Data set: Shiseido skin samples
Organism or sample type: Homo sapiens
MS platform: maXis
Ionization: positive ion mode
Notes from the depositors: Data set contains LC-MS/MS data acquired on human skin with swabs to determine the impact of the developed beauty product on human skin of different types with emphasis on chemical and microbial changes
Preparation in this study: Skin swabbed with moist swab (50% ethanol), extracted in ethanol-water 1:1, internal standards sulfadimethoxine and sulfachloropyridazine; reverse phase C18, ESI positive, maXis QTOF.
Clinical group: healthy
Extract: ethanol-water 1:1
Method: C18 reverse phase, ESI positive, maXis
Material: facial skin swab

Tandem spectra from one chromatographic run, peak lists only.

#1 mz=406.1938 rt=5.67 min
strong (>30%): 388.1848 406.1979
medium (5-30%): 268.2592 289.8804 388.8931 389.1858
weak (<5%): 103.0768 133.0953 163.0806 195.0935 198.1162 203.0618 231.1427 232.0055 250.0034 268.0192 280.8893 294.1386 307.2099 313.2448 335.8247 357.7027 372.1990 381.2593 388.2310 389.4387 390.2094 400.4053

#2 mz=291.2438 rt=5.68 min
strong (>30%): 141.1013 291.2427
medium (5-30%): 93.0688 95.0857 98.0988 105.0788 107.0856 109.1005 119.0869 122.1060 123.1129 125.1172 135.1152 149.1301 163.1509 175.1464 231.2119 232.2116 235.1751 248.2458 249.1911 267.9252 281.1394
weak (<5%): 87.0559 124.1058 219.2073 273.1627 275.2145

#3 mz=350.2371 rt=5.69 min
strong (>30%): 140.0382
medium (5-30%): 141.0441 350.2417
weak (<5%): 236.9010 253.9157 300.9827

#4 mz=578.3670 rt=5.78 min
strong (>30%): 578.3629
medium (5-30%): 103.0756 117.0923 191.1310 575.3546 575.8531 575.8890 576.3873
weak (<5%): 101.0997 125.9885 131.1042 147.0994 161.1180 175.1357 177.1110 179.1238 192.1385 199.0962 223.1634 261.0995 289.1339 337.2939 391.2371 402.2015 479.2827 547.9764 570.3087 575.9700

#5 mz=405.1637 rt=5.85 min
strong (>30%): 405.1624
medium (5-30%): 95.0771 135.1126 169.0580 205.0704 210.0740 240.9797 247.9500 258.9897 295.0294 298.3116 313.0783 328.2197 337.9863 351.1302 367.1468 369.1381 370.8731 385.1400 387.1579 390.7814 391.6745
weak (<5%): 259.9929 271.9869 277.0051 365.1338 390.1767 401.1790

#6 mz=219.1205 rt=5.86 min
strong (>30%): 95.0848 98.1064 102.0229 109.1005 140.0057 150.0247 158.0109 158.9946 159.0208 181.0271 186.0067 188.0223 194.0328 203.1269 204.0191 212.2090

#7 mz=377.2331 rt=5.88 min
strong (>30%): 89.0615 95.0893 95.0995 111.1121 124.9926 125.1407 148.0498 148.0673 170.0423 204.0229 211.2089 272.1347 283.1954 293.1406 302.2095 303.1963 316.2055 320.2097 335.1675 338.8778 352.2190 353.2311 357.1486 357.9249 358.1622 358.2586 371.1293 375.1792

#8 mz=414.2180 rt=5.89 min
strong (>30%): 101.0949 147.0977 263.1426 282.2760 291.9326 302.8261 306.8245 340.3175 345.1295 352.2153 363.0156 392.1740 395.3002 395.3493 396.1949 412.1794 414.2171
medium (5-30%): 281.1823 307.1933 328.2031 353.2221 362.1489 370.1432 370.8442 372.2269 384.3545 396.1483 407.1918

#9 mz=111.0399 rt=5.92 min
strong (>30%): 87.0047 92.9863 97.0283 100.9395

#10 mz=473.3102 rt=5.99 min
strong (>30%): 473.3084
medium (5-30%): 180.1053 189.0402 335.1633 340.3188 381.3492 394.1976 446.2234 456.3053 470.8957
weak (<5%): 117.0943 133.0843 161.1142 234.1932 243.1359 248.1275 262.1736 271.1360 287.1563 298.1675 354.8287 358.3786 385.7662 415.2166 422.8365 433.4593 439.3251 461.2945

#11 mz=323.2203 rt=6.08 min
strong (>30%): 323.2196
medium (5-30%): 242.8855 262.0242 287.2065 295.1088
weak (<5%): 127.0739 203.8835 247.9244 275.0835 285.9498 307.1884

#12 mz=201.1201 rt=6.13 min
strong (>30%): 113.9842 131.9982 150.0096 168.0195 181.1095 191.0368
medium (5-30%): 180.0596
